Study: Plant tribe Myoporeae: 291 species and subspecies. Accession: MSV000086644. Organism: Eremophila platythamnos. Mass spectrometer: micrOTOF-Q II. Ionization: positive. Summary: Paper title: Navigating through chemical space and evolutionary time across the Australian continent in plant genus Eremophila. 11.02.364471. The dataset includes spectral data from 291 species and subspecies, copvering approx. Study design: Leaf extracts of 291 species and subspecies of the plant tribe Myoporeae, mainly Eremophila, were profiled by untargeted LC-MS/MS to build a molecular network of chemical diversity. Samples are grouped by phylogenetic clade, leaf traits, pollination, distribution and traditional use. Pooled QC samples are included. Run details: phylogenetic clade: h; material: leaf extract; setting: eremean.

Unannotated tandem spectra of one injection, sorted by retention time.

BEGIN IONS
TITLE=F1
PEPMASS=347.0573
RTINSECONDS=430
77.0372 6
86.0273 5
103.0552 10
107.0534 7
131.0481 100
132.0520 8
135.0462 5
153.0125 5
163.0394 19
181.0044 14
183.0085 5
199.0189 5
271.1374 4
END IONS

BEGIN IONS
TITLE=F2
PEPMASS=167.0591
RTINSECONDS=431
65.0380 10
77.0380 100
78.0434 17
79.0534 18
81.0343 20
82.0353 4
91.0538 81
92.0602 14
93.0704 66
94.0728 5
95.0500 14
96.0199 5
103.0547 8
105.0438 22
107.0520 4
121.0613 19
131.0484 8
END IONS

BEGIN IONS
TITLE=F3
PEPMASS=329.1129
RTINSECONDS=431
69.0321 15
77.0369 4
79.0515 4
81.0318 6
85.0301 14
91.0574 9
92.0665 6
93.0704 46
95.0845 6
107.0474 6
109.0250 5
111.0758 5
121.0641 96
122.0661 7
127.0386 5
131.0516 6
139.0769 4
149.0589 76
150.0645 5
150.0904 5
167.0702 100
168.0711 14
END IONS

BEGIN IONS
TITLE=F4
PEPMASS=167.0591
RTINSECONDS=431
65.0370 5
77.0378 100
78.0433 10
79.0538 9
81.0320 15
91.0546 86
92.0579 9
93.0694 43
95.0130 7
95.0468 11
103.0536 8
105.0437 10
121.0634 18
149.0555 5
END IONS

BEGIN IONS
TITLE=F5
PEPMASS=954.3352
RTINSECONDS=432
149.0581 6
167.0707 64
329.1243 100
330.1295 23
331.1345 5
486.1957 36
487.1993 15
END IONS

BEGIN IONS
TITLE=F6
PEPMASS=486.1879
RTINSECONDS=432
121.0648 7
149.0576 19
167.0696 100
168.0729 10
END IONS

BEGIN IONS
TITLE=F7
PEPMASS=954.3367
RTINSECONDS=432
167.0702 57
168.0755 5
271.1018 7
329.1234 100
330.1256 23
331.1297 4
486.1973 33
487.2047 9
488.1921 5
END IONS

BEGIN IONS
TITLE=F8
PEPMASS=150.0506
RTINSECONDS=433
63.0207 7
65.0399 8
77.0379 97
78.0479 14
81.0336 10
91.0538 100
92.0589 10
93.0697 30
94.0732 5
95.0488 10
103.0576 11
105.0400 16
121.0640 18
131.0476 21
132.0514 6
134.0349 17
147.0423 9
END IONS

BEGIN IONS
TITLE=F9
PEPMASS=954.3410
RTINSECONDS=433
167.0709 56
168.0714 5
271.1005 5
329.1223 100
330.1300 14
486.1922 25
487.1926 4
END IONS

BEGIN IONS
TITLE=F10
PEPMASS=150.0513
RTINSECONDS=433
65.0370 6
77.0376 100
78.0473 12
79.0531 5
81.0324 17
91.0549 64
92.0590 14
93.0696 20
95.0115 7
95.0609 6
103.0518 20
105.0455 10
121.0637 20
131.0499 11
132.0574 4
134.0345 11
END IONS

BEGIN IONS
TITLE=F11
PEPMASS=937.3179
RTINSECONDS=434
149.0583 22
167.0700 100
168.0732 7
271.0905 8
272.0975 4
311.1165 6
329.1236 63
330.1285 8
491.1680 5
END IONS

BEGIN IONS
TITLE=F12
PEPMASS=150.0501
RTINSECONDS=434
77.0378 100
78.0436 10
79.0519 8
81.0325 16
91.0550 83
92.0575 12
93.0698 20
95.0496 6
103.0518 12
104.0551 4
105.0455 12
121.0647 14
131.0471 24
134.0369 10
END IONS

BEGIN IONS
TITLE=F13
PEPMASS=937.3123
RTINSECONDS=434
149.0601 25
167.0704 100
168.0741 10
271.0929 11
329.1247 57
330.1239 11
491.1664 7
END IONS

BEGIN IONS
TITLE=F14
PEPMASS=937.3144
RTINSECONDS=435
149.0606 18
167.0695 100
168.0722 12
271.0934 11
329.1274 69
330.1234 14
END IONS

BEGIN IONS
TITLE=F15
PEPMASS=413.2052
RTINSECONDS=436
81.0687 7
85.0282 13
97.0369 4
97.0635 5
123.1134 7
125.0608 8
127.0378 6
145.0479 8
147.1110 5
159.1132 5
187.1294 4
191.1418 8
233.1537 100
234.1515 15
235.1614 12
251.1625 54
252.1753 6
END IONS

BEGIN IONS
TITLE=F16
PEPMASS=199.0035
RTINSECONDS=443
74.9988 5
77.0386 43
78.0433 5
79.0538 100
81.0642 5
89.0380 28
90.0535 10
93.0301 6
93.0510 5
95.0478 6
98.9992 13
105.0448 13
107.0497 54
117.0314 9
118.0426 66
121.0309 7
125.0144 91
126.0200 6
127.0137 26
135.0448 18
153.0093 7
154.9859 7
END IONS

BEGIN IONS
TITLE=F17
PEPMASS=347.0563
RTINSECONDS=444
103.0541 14
131.0485 100
132.0522 11
163.0397 25
181.0071 10
END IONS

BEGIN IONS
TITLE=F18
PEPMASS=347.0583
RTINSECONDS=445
103.0546 11
131.0486 100
132.0526 7
163.0390 23
181.0049 8
END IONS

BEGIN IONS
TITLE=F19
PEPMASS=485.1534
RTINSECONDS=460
71.0483 24
85.0274 34
129.0547 23
145.0274 5
147.0556 4
177.0546 100
178.0598 13
179.0679 5
195.0745 8
287.0865 4
339.1042 14
END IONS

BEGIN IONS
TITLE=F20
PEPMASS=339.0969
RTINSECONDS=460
97.0275 6
145.0279 27
177.0549 100
178.0572 13
END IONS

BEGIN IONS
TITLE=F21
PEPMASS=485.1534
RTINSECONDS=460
71.0487 21
85.0288 27
129.0542 21
147.0640 7
177.0538 100
178.0571 11
339.1102 12
END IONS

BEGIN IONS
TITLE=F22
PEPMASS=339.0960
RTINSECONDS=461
97.0276 6
145.0287 25
177.0538 100
178.0569 11
END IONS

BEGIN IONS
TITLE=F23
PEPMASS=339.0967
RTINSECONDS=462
97.0277 5
117.0319 5
145.0278 33
177.0540 100
178.0578 12
END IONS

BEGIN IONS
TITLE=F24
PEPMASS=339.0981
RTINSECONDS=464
97.0292 4
117.0323 4
145.0287 25
177.0551 100
178.0585 11
END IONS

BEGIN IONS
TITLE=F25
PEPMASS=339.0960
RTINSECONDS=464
97.0278 6
145.0276 28
177.0541 100
178.0552 10
END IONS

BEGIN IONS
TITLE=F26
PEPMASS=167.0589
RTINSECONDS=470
65.0437 9
67.0562 5
77.0389 100
78.0422 13
79.0523 14
81.0337 12
91.0540 97
91.0930 7
92.0593 10
93.0696 69
94.0751 6
95.0118 5
95.0460 8
96.0121 5
103.0524 10
105.0475 17
107.0473 7
109.0663 8
121.0647 20
131.0483 7
END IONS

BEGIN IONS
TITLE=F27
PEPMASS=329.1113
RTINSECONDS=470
69.0327 7
81.0317 9
85.0286 8
91.0552 8
93.0700 33
95.0876 6
101.0250 4
111.0832 5
121.0639 69
122.0667 4
131.0486 4
145.1134 5
149.0578 59
150.0633 7
159.1358 4
167.0695 100
168.0726 16
END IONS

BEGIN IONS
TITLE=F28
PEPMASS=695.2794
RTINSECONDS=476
97.0277 35
167.0323 74
168.0365 7
177.0541 74
178.0559 9
207.0699 6
207.1382 25
225.1534 7
245.0805 14
273.0719 7
273.1143 6
291.0857 100
292.0924 24
309.0982 48
310.0855 5
339.1167 7
END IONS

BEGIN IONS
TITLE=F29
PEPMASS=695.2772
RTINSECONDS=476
97.0288 29
167.0351 76
168.0366 10
177.0547 62
178.0556 10
207.1395 24
245.0785 12
273.0759 5
291.0849 100
292.0905 10
309.0972 40
310.0946 8
END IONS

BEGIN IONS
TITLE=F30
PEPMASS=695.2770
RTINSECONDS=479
97.0282 31
167.0348 79
168.0347 6
177.0540 88
178.0633 5
207.1386 26
208.1371 4
245.0872 6
273.0808 5
291.0845 100
292.0915 15
309.0988 35
310.0919 6
339.1081 4
END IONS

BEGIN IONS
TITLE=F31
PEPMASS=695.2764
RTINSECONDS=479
97.0288 23
167.0343 72
168.0341 7
177.0549 80
178.0556 8
207.1373 22
245.0800 10
273.0804 7
291.0850 100
292.0905 10
309.0979 32
310.0951 7
END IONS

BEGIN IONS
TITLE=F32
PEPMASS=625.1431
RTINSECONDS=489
151.0431 4
177.0552 33
178.0632 5
287.0555 100
288.0605 15
END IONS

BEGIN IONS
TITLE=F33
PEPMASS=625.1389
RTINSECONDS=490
177.0544 50
178.0548 5
179.0638 4
287.0531 100
288.0537 17
289.0630 5
321.1009 5
339.1044 7
END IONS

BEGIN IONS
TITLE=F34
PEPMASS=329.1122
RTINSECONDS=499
69.0327 7
71.0478 5
77.0383 6
85.0278 18
91.0531 11
91.0782 5
93.0700 47
94.0778 7
97.0297 5
103.0458 5
105.0381 5
109.0652 5
121.0629 85
122.0664 8
133.1039 7
149.0605 52
150.0628 10
167.0708 100
168.0700 13
219.1358 5
END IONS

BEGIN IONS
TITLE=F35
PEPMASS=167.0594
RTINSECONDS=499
77.0379 100
78.0420 7
79.0563 9
81.0343 23
91.0544 82
92.0562 6
93.0709 60
95.0111 5
95.0496 7
103.0538 9
105.0447 9
107.0522 5
121.0646 16
131.0452 7
149.0581 5
END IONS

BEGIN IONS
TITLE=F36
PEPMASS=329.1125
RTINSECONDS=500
69.0330 7
81.0333 6
83.0842 4
85.0273 15
91.0529 6
93.0704 53
107.0498 4
121.0643 97
122.0686 10
149.0586 70
150.0684 11
167.0703 100
168.0705 14
END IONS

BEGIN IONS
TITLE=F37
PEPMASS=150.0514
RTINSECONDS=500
65.0399 6
77.0384 100
78.0428 11
79.0586 7
81.0319 16
91.0550 77
92.0568 9
93.0704 11
95.0133 4
95.0475 7
103.0541 16
105.0450 14
106.0425 7
121.0648 13
131.0486 18
132.0539 4
134.0379 11
END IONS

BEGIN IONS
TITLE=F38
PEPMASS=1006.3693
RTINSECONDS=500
149.0587 5
167.0708 61
168.0743 4
297.1155 6
329.1223 100
330.1243 12
495.1963 4
512.2142 12
END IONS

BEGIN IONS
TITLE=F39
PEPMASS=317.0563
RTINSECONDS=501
81.0691 5
85.0267 5
131.0473 6
149.0565 9
302.0410 100
303.0477 20
END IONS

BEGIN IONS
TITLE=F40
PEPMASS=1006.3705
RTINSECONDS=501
149.0571 6
167.0709 46
168.0741 7
297.1090 6
329.1230 100
330.1267 16
495.1856 6
512.2141 9
513.2110 4
END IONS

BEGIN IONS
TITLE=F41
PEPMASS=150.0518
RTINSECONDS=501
65.0373 4
77.0382 100
78.0434 13
81.0330 15
91.0546 76
92.0578 13
93.0683 15
95.0493 5
103.0534 18
105.0458 14
121.0658 17
131.0490 19
134.0364 12
END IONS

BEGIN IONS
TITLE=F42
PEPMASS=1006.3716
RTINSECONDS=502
149.0581 7
167.0703 58
168.0734 6
297.1128 8
329.1237 100
330.1229 17
495.1839 6
512.2074 10
END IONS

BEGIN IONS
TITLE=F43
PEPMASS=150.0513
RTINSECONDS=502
53.0381 5
65.0385 4
77.0384 100
78.0446 9
79.0527 5
81.0336 12
91.0541 73
93.0688 19
95.0498 9
103.0552 13
105.0426 11
121.0638 9
131.0483 23
132.0497 6
134.0351 9
END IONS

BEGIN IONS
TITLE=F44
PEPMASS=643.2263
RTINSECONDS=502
121.0646 7
149.0585 100
150.0651 8
167.0706 76
168.0738 10
311.1148 6
END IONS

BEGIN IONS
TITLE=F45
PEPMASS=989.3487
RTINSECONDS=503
149.0605 21
167.0707 100
168.0726 5
297.1124 7
311.1239 5
329.1232 59
330.1225 12
END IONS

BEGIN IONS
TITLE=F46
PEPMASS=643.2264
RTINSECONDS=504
93.0666 5
121.0643 7
149.0587 97
150.0653 11
167.0710 100
168.0721 6
251.1973 4
311.1059 13
345.1174 6
627.3295 5
END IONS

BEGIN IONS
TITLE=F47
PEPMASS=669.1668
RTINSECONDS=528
103.0381 13
355.0856 14
379.0864 15
391.0934 18
409.0911 51
410.0851 13
410.1227 12
427.1040 100
428.1120 28
445.1114 18
531.1317 20
561.1404 14
579.1391 14
585.1442 21
603.1362 16
603.2036 12
615.1481 58
616.1592 27
633.1465 45
634.1537 30
651.1685 43
652.1600 21
END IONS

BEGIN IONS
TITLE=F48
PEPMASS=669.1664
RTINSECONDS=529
325.0788 11
337.0619 10
355.0731 12
379.0784 16
409.0840 53
410.0971 14
427.1044 100
428.1049 32
445.1133 18
531.1163 21
532.1221 10
561.1301 13
579.1282 23
585.1383 15
603.1659 19
615.1427 50
616.1544 28
633.1556 44
634.1661 19
651.1613 35
652.1711 19
669.1705 38
END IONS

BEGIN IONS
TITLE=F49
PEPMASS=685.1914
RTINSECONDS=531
131.0498 4
145.0254 6
163.0384 4
177.0523 100
178.0572 6
181.0498 11
339.1074 18
340.1206 4
END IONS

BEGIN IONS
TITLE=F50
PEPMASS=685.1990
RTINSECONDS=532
131.0482 9
149.0937 4
177.0542 100
178.0584 12
181.0464 13
339.1093 25
END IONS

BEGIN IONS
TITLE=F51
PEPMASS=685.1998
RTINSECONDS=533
131.0483 8
177.0532 100
178.0558 9
181.0484 10
321.0909 7
339.1049 13
685.1993 10
END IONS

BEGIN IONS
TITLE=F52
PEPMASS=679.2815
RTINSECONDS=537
97.0287 19
99.0444 6
133.0996 9
137.1013 6
145.0227 7
167.0333 73
168.0354 9
177.0538 100
178.0595 13
189.0861 9
191.1428 15
209.1539 21
273.0728 6
291.0894 95
292.0870 20
309.1124 24
310.1060 15
311.1165 7
453.8742 5
END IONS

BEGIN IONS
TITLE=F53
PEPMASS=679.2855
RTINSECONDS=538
97.0278 43
133.0999 16
167.0341 87
168.0468 6
177.0549 100
178.0587 16
191.1405 21
209.1550 21
210.1613 6
217.0839 4
245.0822 12
273.0685 9
291.0865 97
292.0855 15
309.0999 44
310.0969 7
339.1454 7
END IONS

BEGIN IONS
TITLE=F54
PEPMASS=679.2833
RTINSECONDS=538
97.0290 32
133.1046 8
137.0854 6
149.0211 6
167.0353 84
168.0378 9
177.0549 100
178.0542 11
191.1413 24
209.1549 22
245.0844 6
245.1266 6
273.0714 5
291.0854 93
292.0940 12
309.0950 37
310.1057 8
661.2578 5
END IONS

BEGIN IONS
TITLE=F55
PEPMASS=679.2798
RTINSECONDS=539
97.0293 31
133.1004 9
137.0900 5
145.0266 7
167.0332 67
168.0382 9
177.0542 100
178.0587 5
191.1448 16
209.1543 17
245.0794 10
273.0744 5
291.0879 60
292.0939 11
309.0951 39
310.1012 5
339.0889 5
396.1157 5
END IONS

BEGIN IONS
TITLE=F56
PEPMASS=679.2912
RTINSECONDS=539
67.0475 4
97.0275 38
133.0962 6
167.0335 70
168.0410 8
177.0535 68
178.0564 9
191.1422 25
192.1456 5
209.1504 22
245.0789 11
273.0786 6
273.1117 8
291.0839 100
292.0911 13
309.0983 22
310.0972 8
526.3235 5
END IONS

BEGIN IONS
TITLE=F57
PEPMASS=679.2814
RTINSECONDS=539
97.0259 35
133.0972 7
137.0583 8
137.0920 6
145.0292 7
167.0338 74
168.0335 7
177.0549 77
178.0523 7
181.0462 5
191.1448 14
209.1514 21
210.1565 8
245.0793 11
273.0748 5
291.0859 100
292.0904 19
309.1022 36
310.0907 6
661.2735 7
END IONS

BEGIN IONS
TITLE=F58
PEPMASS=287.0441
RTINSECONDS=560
86.0976 46
123.0763 44
153.0159 100
157.0591 46
END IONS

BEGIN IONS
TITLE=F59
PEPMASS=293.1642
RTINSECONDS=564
81.0688 16
91.0546 23
95.0834 11
99.0449 24
105.0708 100
107.0860 15
109.1007 14
111.0796 13
119.0841 16
129.0699 11
131.0844 11
133.1010 28
145.1014 11
151.0371 11
151.1098 28
155.0853 22
173.0933 10
187.1484 19
211.1441 29
229.1615 42
247.1717 11
257.1498 20
END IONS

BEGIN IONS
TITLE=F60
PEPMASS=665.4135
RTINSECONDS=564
127.1094 5
131.0857 4
255.2090 15
273.2229 63
274.2236 15
275.1638 14
293.1752 14
301.2163 100
302.2148 20
319.2270 62
320.2291 13
END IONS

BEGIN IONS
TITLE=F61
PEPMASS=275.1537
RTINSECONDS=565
79.0550 20
81.0707 57
85.0645 31
91.0540 86
99.0440 18
105.0696 100
106.0741 18
107.0492 26
107.0869 18
109.0608 20
119.0870 25
131.0857 45
133.1043 48
143.0861 22
145.1009 26
147.0782 43
151.0381 36
151.1113 30
155.0840 23
159.1152 18
161.0955 28
187.1489 22
END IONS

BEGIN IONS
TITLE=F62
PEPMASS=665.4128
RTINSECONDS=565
145.1014 5
255.2097 19
256.2149 4
273.2215 61
274.2244 12
275.1642 14
293.1733 9
301.2157 100
302.2181 23
319.2259 58
320.2295 14
END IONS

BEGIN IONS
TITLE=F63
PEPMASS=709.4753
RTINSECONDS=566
255.2099 13
273.2213 57
274.2233 11
301.2169 100
302.2180 22
319.2261 83
320.2310 18
337.2353 4
END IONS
